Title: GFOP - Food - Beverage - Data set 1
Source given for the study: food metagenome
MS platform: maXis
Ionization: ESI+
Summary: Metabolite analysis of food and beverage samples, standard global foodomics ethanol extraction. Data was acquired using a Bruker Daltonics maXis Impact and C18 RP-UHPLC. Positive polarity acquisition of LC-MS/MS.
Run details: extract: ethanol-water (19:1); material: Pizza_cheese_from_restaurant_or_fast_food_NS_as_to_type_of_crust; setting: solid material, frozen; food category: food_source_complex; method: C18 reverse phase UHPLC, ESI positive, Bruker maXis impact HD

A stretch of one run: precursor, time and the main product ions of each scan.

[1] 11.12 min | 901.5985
++++ (50-100%): 901.598
+ (0-5%): 87.046, 258.164, 359.202, 417.246, 418.254, 475.291, 533.329, 534.339, 591.377, 592.376, 649.411, 650.418, 707.451, 765.502, 814.529, 878.596, 899.625

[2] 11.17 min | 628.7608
++++ (50-100%): 628.758
+ (0-5%): 380.249, 447.295, 625.305, 625.384

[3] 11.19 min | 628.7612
++++ (50-100%): 628.761
+ (0-5%): 117.091, 380.245, 389.248, 447.292, 467.302, 467.811, 505.335, 563.388, 621.418, 625.394

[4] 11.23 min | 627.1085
++++ (50-100%): 624.034
++ (5-20%): 389.247, 447.284, 542.010, 560.021, 621.421, 623.031, 623.383, 624.372, 625.035, 625.312, 625.392
+ (0-5%): 273.185, 505.336, 541.013

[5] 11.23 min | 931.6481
++++ (50-100%): 931.644
++ (5-20%): 184.074
+ (0-5%): 186.127, 233.177, 244.165, 389.250, 447.287, 448.305, 679.460, 760.582, 761.601

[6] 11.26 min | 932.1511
++++ (50-100%): 930.619, 932.147
++ (5-20%): 184.073

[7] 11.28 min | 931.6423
++++ (50-100%): 931.637
++ (5-20%): 184.075
+ (0-5%): 81.035, 87.045, 186.124, 200.120, 233.176, 389.252, 417.250, 591.359, 649.412, 679.462, 760.583, 761.593, 782.575, 823.550, 881.581, 928.645

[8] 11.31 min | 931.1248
++++ (50-100%): 931.123
+ (0-5%): 99.080, 157.123, 184.073, 200.121, 533.330, 591.376, 599.500, 649.416, 650.415, 679.465, 707.454, 708.447, 765.500, 882.598, 928.149, 928.644

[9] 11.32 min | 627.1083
++++ (50-100%): 624.035
+++ (20-50%): 624.384
++ (5-20%): 542.012, 560.015, 623.036, 623.367, 625.040, 625.298, 625.384

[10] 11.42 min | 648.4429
++++ (50-100%): 648.442
+ (0-5%): 438.784, 505.342, 603.400

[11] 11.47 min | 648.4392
++++ (50-100%): 648.442
+ (0-5%): 380.250, 389.252, 438.284, 438.790, 447.298, 467.307, 496.327, 505.335, 605.400, 621.417, 632.422, 632.761

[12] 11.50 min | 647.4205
++++ (50-100%): 647.427
++ (5-20%): 409.268, 438.287, 447.290, 505.347, 563.377, 632.092, 632.426
+ (0-5%): 313.198, 331.208, 351.723, 389.253, 467.324, 632.761

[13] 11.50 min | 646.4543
++++ (50-100%): 380.245, 409.259, 447.291, 632.094, 632.422
+++ (20-50%): 117.089

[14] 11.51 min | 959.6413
++++ (50-100%): 959.643
+ (0-5%): 87.044, 157.120, 200.120, 475.281, 791.485, 900.638, 957.160, 957.680

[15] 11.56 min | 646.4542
++++ (50-100%): 447.292, 525.354, 632.090, 632.794

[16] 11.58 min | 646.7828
++++ (50-100%): 389.255, 447.283, 632.437

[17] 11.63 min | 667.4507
++++ (50-100%): 667.450
++ (5-20%): 283.265, 311.295, 665.560

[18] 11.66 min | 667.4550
++++ (50-100%): 667.453
++ (5-20%): 311.297
+ (0-5%): 283.265, 312.300, 621.420, 651.439, 665.953

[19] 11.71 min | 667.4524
++++ (50-100%): 667.452
+ (0-5%): 117.089, 283.263, 311.296, 371.249, 380.248, 389.242, 409.265, 467.311, 496.322, 563.388, 621.427, 651.441, 651.773, 652.111

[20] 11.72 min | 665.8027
++++ (50-100%): 438.287, 494.570, 591.373, 651.430, 651.768
+++ (20-50%): 283.274, 311.299, 447.288, 475.293, 525.855, 533.325, 652.109, 663.448, 663.790

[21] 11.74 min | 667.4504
++++ (50-100%): 667.452
+ (0-5%): 87.043, 283.262, 311.299, 417.237, 438.295, 467.310, 505.329, 583.888, 622.426, 649.417, 651.445, 652.104, 652.438

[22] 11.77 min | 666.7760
++++ (50-100%): 666.771
++ (5-20%): 311.298, 380.252, 621.420, 651.440, 651.769
+ (0-5%): 283.266, 409.268, 447.294, 591.375

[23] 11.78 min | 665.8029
++++ (50-100%): 505.335, 563.377, 651.435, 651.757
+++ (20-50%): 283.265, 311.297, 313.198, 447.286, 467.305, 494.570, 652.091, 662.468, 663.519

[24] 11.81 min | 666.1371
++++ (50-100%): 117.095, 283.264, 311.292, 409.269, 438.793, 496.331, 621.422, 651.443, 651.771, 662.780
+++ (20-50%): 563.383

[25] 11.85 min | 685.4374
++++ (50-100%): 685.437
+ (0-5%): 683.431

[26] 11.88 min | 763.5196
++++ (50-100%): 184.074
+++ (20-50%): 101.071
++ (5-20%): 185.076, 760.587
+ (0-5%): 761.583

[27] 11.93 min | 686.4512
++++ (50-100%): 686.454
+ (0-5%): 359.215, 423.267, 452.279, 670.797, 671.121

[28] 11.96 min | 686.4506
++++ (50-100%): 686.453
++ (5-20%): 671.120
+ (0-5%): 365.221, 394.238, 475.284, 496.334, 667.789, 670.772, 671.451, 671.775, 683.431, 684.448

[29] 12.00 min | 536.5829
++++ (50-100%): 282.280
+++ (20-50%): 299.306
++ (5-20%): 281.297, 283.282, 534.593
+ (0-5%): 300.308

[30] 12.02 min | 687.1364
++++ (50-100%): 687.137
++ (5-20%): 685.445
+ (0-5%): 389.253, 467.308, 667.459, 670.779, 671.124

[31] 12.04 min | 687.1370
++++ (50-100%): 687.137
+ (0-5%): 186.126, 313.201, 438.291, 496.329, 505.348, 563.396, 621.425, 670.779, 671.117, 671.464, 679.460, 685.432

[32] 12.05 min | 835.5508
++++ (50-100%): 557.254
+++ (20-50%): 558.257, 835.553
++ (5-20%): 559.262
+ (0-5%): 556.246

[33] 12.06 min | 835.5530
++++ (50-100%): 557.254
+++ (20-50%): 558.258, 835.553
++ (5-20%): 559.259

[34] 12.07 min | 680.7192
++++ (50-100%): 680.715
++ (5-20%): 175.132, 380.246, 380.743, 409.268, 429.283, 438.297, 467.302, 467.807, 496.327, 525.350, 554.363, 677.408, 678.412
+ (0-5%): 117.091, 157.103, 351.227

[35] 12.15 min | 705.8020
++++ (50-100%): 705.802
++ (5-20%): 686.809, 687.140, 690.129, 690.454

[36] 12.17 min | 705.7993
++++ (50-100%): 705.799
++ (5-20%): 687.131
+ (0-5%): 475.288, 510.329, 591.365, 690.475, 690.798, 691.127

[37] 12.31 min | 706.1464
++++ (50-100%): 706.146, 706.481
+++ (20-50%): 705.464, 705.801
+ (0-5%): 706.396

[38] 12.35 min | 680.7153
++++ (50-100%): 680.716
++ (5-20%): 677.412, 678.415

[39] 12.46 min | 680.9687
++++ (50-100%): 680.968
++ (5-20%): 641.946, 677.430, 678.404, 679.410, 679.458

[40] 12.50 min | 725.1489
++++ (50-100%): 725.149
++ (5-20%): 148.997, 597.477, 661.536, 685.446, 706.164, 706.483, 709.485, 709.815, 723.500
+ (0-5%): 721.480

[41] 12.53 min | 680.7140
++++ (50-100%): 680.718
+++ (20-50%): 677.414
++ (5-20%): 409.266, 678.416

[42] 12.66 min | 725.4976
++++ (50-100%): 725.491
++ (5-20%): 148.995, 597.479, 598.483, 661.536, 685.440, 705.478, 722.482, 723.503, 723.598

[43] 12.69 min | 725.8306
++++ (50-100%): 725.831
++ (5-20%): 148.998, 597.488, 661.542, 685.430, 723.495
